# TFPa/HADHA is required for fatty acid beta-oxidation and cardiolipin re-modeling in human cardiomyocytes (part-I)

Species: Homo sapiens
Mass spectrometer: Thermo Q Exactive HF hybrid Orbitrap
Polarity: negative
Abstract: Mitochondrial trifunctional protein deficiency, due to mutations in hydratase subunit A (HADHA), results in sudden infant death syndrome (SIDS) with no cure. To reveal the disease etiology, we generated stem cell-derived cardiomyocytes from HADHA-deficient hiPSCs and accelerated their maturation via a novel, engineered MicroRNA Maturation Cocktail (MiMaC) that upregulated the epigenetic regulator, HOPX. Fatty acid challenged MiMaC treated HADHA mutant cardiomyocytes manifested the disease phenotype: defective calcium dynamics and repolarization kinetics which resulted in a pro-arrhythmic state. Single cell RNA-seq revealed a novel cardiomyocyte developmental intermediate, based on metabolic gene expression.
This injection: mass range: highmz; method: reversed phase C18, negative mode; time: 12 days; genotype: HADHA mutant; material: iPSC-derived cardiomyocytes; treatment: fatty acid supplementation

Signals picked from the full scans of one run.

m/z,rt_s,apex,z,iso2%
1453.0975,281,1.2e5,1,40
1642.1057,281,9.3e4,1,-
1624.0716,281,8.3e4,1,-
1600.0742,281,8.2e4,1,67
1648.0684,281,6.9e4,1,-
1672.0669,281,5.9e4,1,-
1582.1075,281,3.5e4,1,70
1696.0631,281,3.4e4,1,85
1443.0728,281,3.2e4,-,-
1664.0957,281,2.6e4,1,-
1612.0765,281,2.0e4,1,-
1614.0680,282,7.2e4,1,-
1557.1007,282,6.2e4,-,-
1549.1148,282,5.6e4,1,-
1497.0610,282,4.9e4,1,45
1589.0817,282,4.0e4,-,-
1492.0576,282,1.1e5,1,72
1365.0425,282,4.3e4,1,-
1480.0656,282,3.7e4,1,-
1524.0669,282,3.2e4,1,-
1445.0562,282,2.4e4,-,-
1559.1076,282,2.3e4,-,-
1532.0969,282,9.6e4,1,44
1495.0620,282,5.7e4,1,-
1430.0343,282,2.0e4,-,-
1446.0324,283,9.5e4,1,64
1468.0376,283,5.7e4,1,-
1989.3283,283,2.4e4,1,-
1427.0327,283,6.0e4,-,-
1603.1184,283,4.0e4,-,-
1377.4368,283,3.8e4,-,-
1965.3219,283,2.8e4,-,-
1377.9387,283,2.5e4,-,-
1859.3490,283,2.7e4,-,-
1717.2058,283,2.7e4,1,-
1338.9232,284,8.8e4,2,-
1857.3586,284,5.1e4,-,-
1332.4137,284,4.0e4,-,-
1730.7061,284,3.6e4,-,-
1375.0701,284,3.5e4,-,-
1344.9245,284,3.2e4,2,-
1332.9187,284,3.1e4,-,-
1481.5855,284,1.4e5,2,-
1834.2382,284,1.2e5,2,-
1550.0841,284,1.2e5,1,-
1469.5822,284,1.2e5,1,-
1474.5889,284,1.2e5,2,-
1616.0794,284,1.1e5,-,-
1499.5927,284,9.4e4,2,-
1891.8674,284,8.6e4,2,-
1459.0748,284,8.3e4,1,-
1878.8679,284,7.3e4,2,-
1526.6080,284,7.1e4,1,-
1486.6031,284,7.0e4,2,-
1738.6866,284,6.8e4,2,-
1426.0292,284,6.8e4,-,-
1351.9280,284,6.5e4,2,-
1576.0928,284,6.4e4,1,64
1704.7017,284,6.3e4,2,-
1385.9130,284,6.1e4,2,-
1451.0704,284,5.9e4,-,-
1452.0456,284,5.7e4,-,-
1629.1458,284,5.6e4,1,83
1373.9141,284,5.6e4,2,-
1691.6893,284,5.4e4,2,-
1814.8575,284,4.9e4,2,-
1480.4996,284,4.7e4,-,-
1726.6813,284,4.6e4,2,-
1751.6968,284,4.1e4,2,-
1846.7645,284,4.0e4,-,-
1863.3719,284,3.9e4,2,-
1851.3588,284,3.8e4,2,-
1552.5672,284,3.8e4,-,-
1873.2548,284,3.8e4,-,-
1350.9527,284,3.6e4,2,-
1823.3524,284,3.6e4,-,-
1876.3784,284,3.5e4,1,-
1520.6015,284,3.4e4,-,-
1468.4730,284,3.3e4,1,-
1743.2086,284,3.3e4,-,-
1506.9899,284,3.3e4,2,-
1498.6017,284,3.2e4,-,-
1559.0266,284,3.2e4,-,-
1838.8648,284,3.2e4,2,-
1393.0185,284,3.2e4,-,-
1802.8397,284,3.1e4,2,-
1889.3657,284,3.1e4,2,-
1826.3678,284,2.5e4,2,-
1503.4895,284,2.2e4,-,-
1538.0441,284,1.4e5,1,-
1454.0691,284,1.1e5,1,-
1562.1026,284,1.0e5,1,-
1587.1162,284,8.6e4,1,72
1514.5932,284,8.5e4,1,47
1486.0807,284,7.9e4,1,-
1917.3362,284,6.9e4,-,-
1363.0245,284,6.4e4,1,-
1488.0144,284,6.4e4,-,-
1398.9229,284,6.2e4,2,-
1389.0414,284,4.1e4,1,-
1507.5956,284,4.0e4,-,-
1418.0231,284,3.9e4,1,-
1461.5960,284,3.9e4,2,-
1850.8624,284,3.7e4,-,-
1908.3529,284,3.6e4,-,-
1450.0685,284,3.5e4,-,-
1537.6061,284,3.5e4,-,-
1451.8406,284,3.5e4,-,-
1929.3681,284,3.4e4,1,-
1485.1090,284,3.4e4,-,-
1764.6969,284,3.4e4,1,-
1532.5033,284,3.2e4,1,-
1885.7747,284,3.0e4,-,-
1847.2572,284,2.9e4,-,-
1425.0617,284,2.9e4,-,-
1468.5887,284,2.9e4,-,-
1519.4973,284,2.9e4,1,-
1550.6089,284,2.8e4,-,-
1647.0601,284,2.8e4,-,-
1536.1050,284,2.5e4,-,-
1634.0995,285,7.2e4,1,52
1610.0949,285,6.7e4,1,79
1917.8507,285,6.2e4,2,-
1538.6145,285,5.4e4,1,-
1524.6061,285,4.9e4,1,-
1493.5071,285,4.5e4,1,-
1510.6080,285,4.2e4,2,-
1791.2040,285,3.8e4,-,-
1902.8699,285,3.7e4,2,-
1876.8763,285,3.5e4,2,-
1927.8791,285,3.5e4,-,-
1956.3639,285,3.0e4,-,-
1778.2041,285,2.7e4,-,-
1848.7498,285,2.6e4,-,-
1516.4973,285,2.6e4,1,-
1597.1262,285,1.4e5,-,-
1640.0877,285,7.1e4,1,-
1617.0856,285,7.0e4,-,-
1906.8689,285,6.7e4,-,-
1574.8942,285,6.4e4,1,51
1891.3726,285,5.6e4,-,-
1878.3712,285,5.4e4,-,-
1877.8739,285,4.9e4,-,-
1915.8714,285,3.8e4,1,-
1690.1083,285,3.7e4,1,-
1968.3516,285,3.6e4,-,-
1929.8596,285,3.2e4,2,-
1925.3355,285,2.4e4,-,-
1364.9396,285,2.2e4,2,-
1483.0852,285,1.4e5,1,-
1906.3655,285,7.9e4,-,-
1666.0981,285,7.9e4,1,94
1932.3717,285,5.9e4,-,-
1490.5822,285,5.9e4,-,-
1545.5078,285,3.9e4,-,-
1943.3748,285,3.7e4,2,-
1582.1179,285,3.6e4,1,-
1981.8768,285,3.2e4,-,-
1330.2665,285,2.7e4,-,-
1955.8750,285,2.7e4,1,-
1941.8866,285,2.5e4,1,-
1494.9837,285,5.9e4,2,-
1856.8549,285,5.0e4,-,-
1551.6173,285,4.3e4,1,-
1957.3907,285,3.8e4,-,-
1848.2485,285,3.4e4,-,-
1965.3274,286,5.5e4,1,75
1969.8807,286,3.2e4,1,-
1929.8861,286,2.9e4,-,-
1566.6101,286,2.6e4,-,-
1931.8784,286,5.3e4,1,-
1552.9135,286,4.8e4,1,42
1933.3844,286,2.6e4,1,-
1982.8944,286,2.5e4,-,-
1580.1079,286,2.4e4,-,-
1468.0281,286,2.3e4,1,-
1378.4467,286,2.2e4,1,-
1907.3700,286,5.7e4,1,-
1920.3831,286,4.8e4,1,-
1869.8667,286,4.7e4,1,-
1330.7662,286,4.1e4,2,-
1944.8847,286,3.9e4,-,-
1870.3680,286,3.3e4,-,-
1970.3997,286,2.3e4,-,-
1602.0864,286,2.0e4,-,-
1882.8696,286,3.6e4,1,-
1920.8858,286,2.6e4,-,-
1379.0173,286,4.0e4,1,45
1444.0424,286,4.0e4,-,-
1601.1380,286,3.0e4,-,-
1487.0255,286,2.4e4,-,-
1498.0656,287,1.2e5,1,59
1991.3426,287,1.0e5,1,77
1604.1103,287,7.4e4,1,54
1405.0284,287,4.7e4,1,38
1493.0587,287,4.3e4,-,-
1445.0441,287,3.9e4,-,-
1263.8123,287,3.5e4,1,-
1675.0812,287,2.6e4,1,-
1726.1089,287,2.5e4,-,-
1719.1412,287,2.1e4,1,-
1376.9954,287,2.0e4,-,-
1481.0550,287,1.9e4,-,-
1563.0450,287,1.8e4,-,-
1745.1548,287,3.1e4,1,74
1341.8029,287,2.5e4,1,37
1616.1521,287,2.1e4,1,-
1771.1788,287,2.0e4,1,68
1716.1338,287,1.8e4,-,-
1727.1273,287,1.1e5,1,49
1753.1404,287,4.0e4,1,35
1653.1007,287,3.2e4,-,-
1390.9516,287,2.7e4,2,-
1651.0807,287,2.4e4,-,-
1687.1034,287,1.9e4,1,66
1802.1515,288,1.1e5,1,68
1721.1587,288,9.5e4,1,55
1701.1114,288,7.7e4,1,58
1586.1325,288,6.8e4,-,-
1601.1505,288,5.8e4,-,-
1828.1658,288,5.6e4,1,63
1776.1315,288,3.6e4,1,-
1627.0932,288,3.2e4,-,-
1562.0482,288,2.1e4,-,-
1725.0982,288,2.0e4,-,-
1549.0821,289,5.3e4,-,-
1453.0430,289,4.6e4,-,-
1751.1239,289,3.3e4,1,-
1779.1439,289,2.7e4,-,-
1782.2430,289,2.4e4,1,-
1551.0784,289,2.4e4,1,41
1654.1212,289,7.5e4,1,57
1481.1367,289,7.2e4,1,-
1415.9607,289,2.6e4,2,-
1528.0749,289,1.2e5,1,47
1502.0585,289,5.7e4,1,-
1690.1249,289,4.2e4,1,57
1227.7496,289,1.7e4,1,78
1969.3893,290,2.3e4,-,-
1628.1614,290,2.1e4,-,-
1704.1380,290,7.5e4,1,-
1943.4065,290,7.2e4,2,-
1591.1153,290,4.9e4,2,-
1621.9328,290,2.6e4,-,-
1514.6387,290,2.3e4,2,-
1930.8915,290,2.2e4,-,-
1981.8975,291,1.3e5,2,-
1592.0987,291,1.1e5,-,-
1552.6288,291,5.3e4,2,-
1468.1834,291,3.2e4,1,-
1506.0634,291,2.7e4,1,-
1642.1043,291,8.6e4,1,-
1918.3964,291,8.3e4,2,-
1969.8992,291,6.7e4,-,-
1528.6243,291,6.5e4,1,-
1566.1210,291,4.7e4,2,-
1592.6206,291,4.3e4,1,-
1527.6237,291,4.2e4,-,-
1905.4059,291,2.9e4,2,-
1880.4058,291,1.9e4,1,-
1893.3893,292,4.3e4,2,-
1931.3908,292,4.0e4,-,-
1579.1240,292,2.2e4,2,-
1541.6155,292,3.3e4,-,-
1521.1645,292,3.3e4,-,-
1906.3897,292,3.2e4,2,-
1868.8859,292,2.7e4,1,-
1994.9064,292,2.6e4,2,-
1628.0840,293,4.7e4,1,-
1527.1249,293,3.6e4,-,-
1929.8982,293,2.2e4,-,-
1891.3941,293,2.1e4,2,-
1634.1364,293,1.3e5,1,53
1882.8732,293,4.7e4,1,-
1882.3705,293,4.5e4,1,29
1896.3817,293,3.6e4,-,-
1488.0945,293,3.4e4,1,-
1512.1099,293,3.3e4,1,-
1652.1622,293,2.9e4,-,-
1209.7852,293,2.7e4,-,-
1929.4017,293,2.2e4,1,-
1590.0892,293,2.2e4,-,-
1525.6118,293,2.1e4,1,-
1554.6127,293,1.9e4,1,-
1542.6150,293,1.8e4,-,-
1490.1230,293,1.1e5,1,42
1494.0705,293,6.8e4,1,-
1703.1290,293,4.4e4,-,-
1476.1062,293,2.9e4,1,-
1503.1273,293,1.9e4,-,-
1545.0852,293,5.1e4,-,-
1895.8827,293,4.6e4,-,-
1682.1440,293,2.5e4,-,-
1904.8960,293,2.1e4,-,-
1942.4025,293,2.0e4,-,-
1538.6197,293,2.2e4,-,-
1565.1322,293,1.9e4,-,-
1210.7880,293,1.9e4,-,-
1942.8993,293,1.9e4,-,-
1996.4099,294,6.6e4,2,-
1668.1202,294,4.0e4,-,-
1588.1382,294,2.3e4,1,-
1566.1548,294,7.2e4,1,48
1235.7976,294,3.7e4,1,-
1666.1200,294,2.5e4,1,-
1756.1691,294,2.4e4,1,73
1502.1236,294,1.9e4,-,-
1602.1390,295,8.6e4,-,-
1706.1554,295,6.9e4,1,48
1516.1454,295,6.3e4,1,41
1692.1410,295,4.2e4,1,61
1448.0619,295,3.5e4,-,-
1420.0399,295,2.6e4,1,-
1388.0544,295,2.2e4,1,-
1285.8149,295,8.7e4,1,33
1505.0730,295,4.7e4,-,-
1583.1754,295,3.7e4,-,-
1700.1872,295,3.1e4,-,-
1605.6358,295,2.0e4,-,-
1743.1587,295,1.8e4,1,-
1921.8920,296,1.1e5,1,-
1922.3940,296,9.4e4,1,-
1446.0567,296,6.8e4,-,-
1580.6278,296,2.3e4,1,-
1438.0742,296,1.8e4,-,-
1533.1665,296,5.8e4,-,-
1657.1462,296,5.3e4,1,-
1701.1915,296,3.4e4,1,-
1896.8874,296,5.4e4,1,-
1897.3859,297,3.7e4,1,-
1603.1074,297,3.0e4,-,-
1555.6220,297,2.1e4,2,-
1909.3917,297,1.0e5,2,-
1447.0597,297,6.8e4,-,-
1656.1414,297,5.9e4,-,-
1643.1287,297,4.6e4,-,-
1431.0446,297,3.2e4,1,30
1653.1078,297,2.8e4,-,-
1519.1538,297,2.3e4,-,-
1923.9014,297,2.0e4,-,-
1603.0752,297,3.8e4,-,-
1455.0991,297,2.8e4,1,-
1506.1302,298,5.5e4,-,-
1642.1248,298,4.8e4,-,-
1553.0826,298,3.2e4,-,-
1400.4432,298,2.9e4,2,-
1299.7771,298,2.0e4,1,-
1313.7949,298,1.3e5,1,35
1467.1225,298,7.1e4,1,58
1614.1060,298,5.0e4,1,-
1449.1017,298,1.3e5,1,23
1563.0739,298,8.5e4,1,-
1450.0244,298,5.5e4,1,58
1511.0292,298,2.5e4,-,-
1320.8873,298,2.1e4,1,-
1470.0521,299,8.1e4,1,-
1500.3000,299,7.8e4,1,41
1551.0408,299,6.0e4,1,-
1362.9367,299,4.3e4,1,54
1397.9988,299,4.3e4,1,34
1501.3670,299,2.6e4,-,-
1428.0139,299,2.5e4,1,-
1477.1297,299,2.0e4,-,-
1499.8482,299,6.5e4,1,-
1396.0727,299,3.1e4,-,-
1562.0679,299,6.0e4,-,-
1640.1221,299,2.3e4,1,-
1669.1374,299,2.0e4,-,-
1603.1580,299,6.1e4,-,-
1949.4166,299,2.2e4,-,-
1273.8764,299,1.9e4,-,-
1465.0411,300,8.9e4,1,-
1247.7985,300,7.1e4,1,30
1583.1177,300,6.2e4,-,-
1440.0262,300,5.8e4,-,-
1616.1083,300,5.4e4,-,-
1495.0674,300,4.5e4,-,-
1397.0780,300,3.5e4,-,-
1653.1820,300,2.9e4,-,-
1477.0365,300,2.8e4,-,-
1682.1483,300,2.5e4,1,-
1472.0704,300,1.3e5,1,-
1481.0812,300,1.3e5,1,46
1559.1123,300,8.5e4,-,-
1676.1875,300,6.3e4,-,-
1469.0810,300,5.4e4,-,-
1476.1230,300,2.6e4,-,-
1662.1719,300,2.5e4,-,-
1961.9173,300,2.3e4,-,-
1221.7850,300,2.2e4,-,-
1708.1675,300,2.0e4,1,-
1694.1523,300,1.8e4,1,62
1678.1860,300,3.0e4,-,-
1457.0443,300,2.6e4,1,-
1949.9156,300,1.8e4,-,-
1563.1430,301,3.5e4,1,-
1552.1197,301,6.4e4,-,-
1617.1094,302,3.2e4,-,-
1454.0225,302,1.2e5,1,44
1261.8142,302,5.4e4,1,49
